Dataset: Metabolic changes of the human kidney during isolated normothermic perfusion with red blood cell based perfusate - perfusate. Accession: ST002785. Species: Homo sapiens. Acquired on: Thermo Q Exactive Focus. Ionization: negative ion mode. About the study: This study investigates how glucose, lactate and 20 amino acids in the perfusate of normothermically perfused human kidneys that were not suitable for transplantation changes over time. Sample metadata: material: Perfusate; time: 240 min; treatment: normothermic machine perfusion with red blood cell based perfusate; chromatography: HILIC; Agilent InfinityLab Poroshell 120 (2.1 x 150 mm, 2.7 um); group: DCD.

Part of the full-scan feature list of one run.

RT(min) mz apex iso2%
0.32 199.850 5.2e5 -
0.32 162.893 5.0e5 -
0.32 397.706 4.8e5 -
0.32 215.859 4.1e5 -
0.32 500.626 4.0e5 -
0.32 256.846 4.0e5 -
0.32 185.925 3.8e5 -
0.32 137.892 3.4e5 -
0.32 249.970 3.4e5 -
0.32 514.635 3.2e5 -
0.32 123.902 3.2e5 -
0.32 299.775 2.9e5 -
0.32 159.894 2.9e5 -
0.32 219.175 2.7e5 -
0.32 338.760 2.7e5 -
0.33 212.075 7.2e6 4
0.33 234.820 4.2e6 -
0.33 236.817 1.4e6 -
0.33 235.820 9.1e5 -
0.33 149.108 6.2e5 -
0.33 200.119 6.2e5 -
0.33 232.825 4.0e5 -
0.33 237.817 3.3e5 -
0.33 183.934 2.9e5 -
0.33 136.892 3.7e6 -
0.33 132.900 6.7e5 -
0.33 394.756 3.6e5 19
0.33 214.135 3.5e5 -
0.33 206.942 3.0e5 -
0.35 160.935 1.1e6 -
0.35 147.093 1.1e6 -
0.37 294.831 1.8e6 8
0.38 182.093 8.6e5 -
0.40 94.980 1.6e6 -
0.40 166.054 4.6e5 -
0.55 82.030 2.2e6 -
0.55 194.906 2.7e6 -
0.62 195.906 4.3e5 -
0.98 133.077 4.1e5 -
1.04 239.067 1.8e6 1
1.04 246.950 2.9e5 -
1.07 259.028 5.4e5 4
1.10 293.179 6.5e5 4
1.11 230.997 5.0e6 4
1.11 265.148 2.1e6 4
1.11 309.174 4.9e5 -
1.14 339.199 1.5e6 3
1.14 325.184 2.8e6 4
1.16 187.007 3.2e6 4
1.16 311.168 2.4e6 4
1.16 297.152 5.6e5 -
1.21 155.874 2.7e5 -
1.28 165.041 5.0e6 6
1.28 161.986 6.4e5 4
1.28 166.040 4.8e5 -
1.28 117.004 4.7e5 -
1.30 313.078 3.9e6 13
1.30 205.160 5.0e5 -
1.31 112.985 4.0e5 -
1.31 371.066 3.7e5 -
1.32 207.102 1.1e6 -
1.33 239.060 7.9e6 -
1.33 241.056 7.8e5 3
1.33 240.059 1.1e6 5
1.33 285.207 2.7e5 -
1.34 115.007 1.3e6 -
1.38 224.062 1.3e6 -
1.38 239.129 3.4e5 -
1.40 138.013 4.9e5 -
1.41 250.054 3.9e5 -
1.41 151.040 2.7e5 -
1.41 225.062 1.8e6 6
1.43 171.139 3.4e6 -
1.43 303.232 1.2e6 -
1.43 144.045 3.2e5 -
1.45 163.087 7.1e5 -
1.46 241.039 4.0e5 -
1.46 123.056 3.3e5 -
1.46 230.997 2.0e6 -
1.47 187.007 1.8e6 4
1.47 311.295 3.4e5 -
1.48 283.264 3.5e7 1
1.48 281.248 1.9e7 -
1.48 279.233 5.3e6 -
1.48 269.248 1.3e6 -
1.48 149.072 7.7e5 -
1.48 109.041 5.8e5 -
1.48 379.252 3.7e5 -
1.48 255.233 5.6e7 1
1.48 351.220 5.1e5 -
1.48 343.285 2.8e5 65
1.49 223.028 2.1e6 10
1.49 299.026 1.2e6 -
1.49 315.253 6.3e5 45
1.49 243.899 5.7e5 -
1.49 349.074 3.6e5 -
1.49 277.144 1.2e7 1
1.49 241.217 2.2e6 -
1.49 297.047 7.5e5 -
1.49 350.358 7.1e5 -
1.49 171.102 6.4e5 -
1.49 373.045 4.2e5 20
1.49 510.611 3.2e5 -
1.50 254.371 1.0e8 1
1.50 253.365 2.4e7 -
1.50 314.392 3.4e6 15
1.50 227.201 3.4e6 -
1.50 252.359 3.3e6 -
1.50 297.243 8.5e5 -
1.50 225.007 8.0e5 -
1.50 313.385 7.1e5 -
1.50 300.376 6.4e5 -
1.50 509.749 5.5e5 -
1.50 336.374 3.7e5 -
1.50 151.051 3.7e5 -
1.50 213.186 3.6e5 -
1.50 185.154 3.3e5 -
1.50 149.009 3.2e5 -
1.50 327.253 3.1e5 -
1.50 251.352 3.1e5 -
1.50 157.123 4.3e6 -
1.50 293.175 3.1e6 -
1.50 199.170 2.8e6 -
1.50 249.113 6.0e5 -
1.50 595.494 5.1e5 -
1.50 593.478 3.9e5 -
1.50 467.374 3.2e5 -
1.50 356.170 3.1e5 -
1.50 145.050 3.0e5 -
1.50 539.431 2.7e5 -
1.52 161.986 2.8e5 -
1.53 286.078 1.7e6 -
1.54 243.899 8.7e5 -
1.54 245.895 3.1e5 -
1.55 129.056 3.4e6 -
1.56 108.996 3.6e5 -
1.56 416.156 3.5e5 -
1.57 353.160 2.2e6 4
1.57 165.019 1.1e6 -
1.57 166.054 1.1e6 -
1.58 169.017 2.9e5 -
1.58 346.099 4.3e6 6
1.58 133.050 3.0e5 -
1.58 166.983 2.8e5 -
1.59 141.017 8.2e6 1
1.60 84.009 4.7e5 -
1.61 155.874 5.5e5 -
1.61 157.872 2.9e5 -
1.67 89.024 5.8e5 -
1.70 146.966 2.8e6 -
1.70 234.976 2.7e5 -
1.74 243.899 2.3e6 -
1.74 245.895 8.9e5 12
1.75 216.880 7.2e5 -
1.75 218.876 3.9e5 -
1.79 191.858 5.8e5 -
1.79 189.861 7.5e5 -
1.81 132.868 6.9e5 -
1.82 134.895 2.0e7 -
1.82 136.892 5.7e6 -
1.82 135.895 2.1e6 -
1.84 137.892 5.1e5 -
1.85 132.900 1.1e6 -
1.90 182.093 7.5e5 -
1.92 115.921 3.3e6 3
1.92 132.923 5.0e5 -
1.92 130.944 2.5e6 2
1.95 165.019 1.3e6 -
1.96 155.002 4.7e6 -
1.96 116.972 2.9e5 -
1.98 117.928 1.6e6 -
1.99 116.928 1.3e7 -
1.99 114.934 6.1e5 -
1.99 118.927 3.9e5 -
1.99 311.168 4.6e5 -
1.99 325.184 4.5e5 -
1.99 121.031 4.2e5 -
2.00 281.248 5.0e6 -
2.00 156.996 1.2e6 4
2.00 279.233 1.1e6 -
2.00 379.252 9.0e5 -
2.00 317.225 3.9e5 26
2.00 339.199 2.8e5 -
2.00 283.264 2.0e7 2
2.00 319.240 1.2e6 31
2.00 269.248 8.2e5 -
2.00 224.062 4.0e5 -
2.01 253.217 1.5e6 -
2.01 351.220 1.2e6 -
2.01 94.980 6.6e5 -
2.01 90.019 4.9e5 -
2.02 255.233 3.5e7 1
2.02 254.371 2.2e7 1
2.02 253.365 4.9e6 -
2.02 87.009 2.4e6 3
2.02 241.217 1.7e6 -
2.02 151.051 1.1e6 -
2.02 130.957 1.1e6 -
2.02 291.209 1.1e6 32
2.02 115.040 7.9e5 -
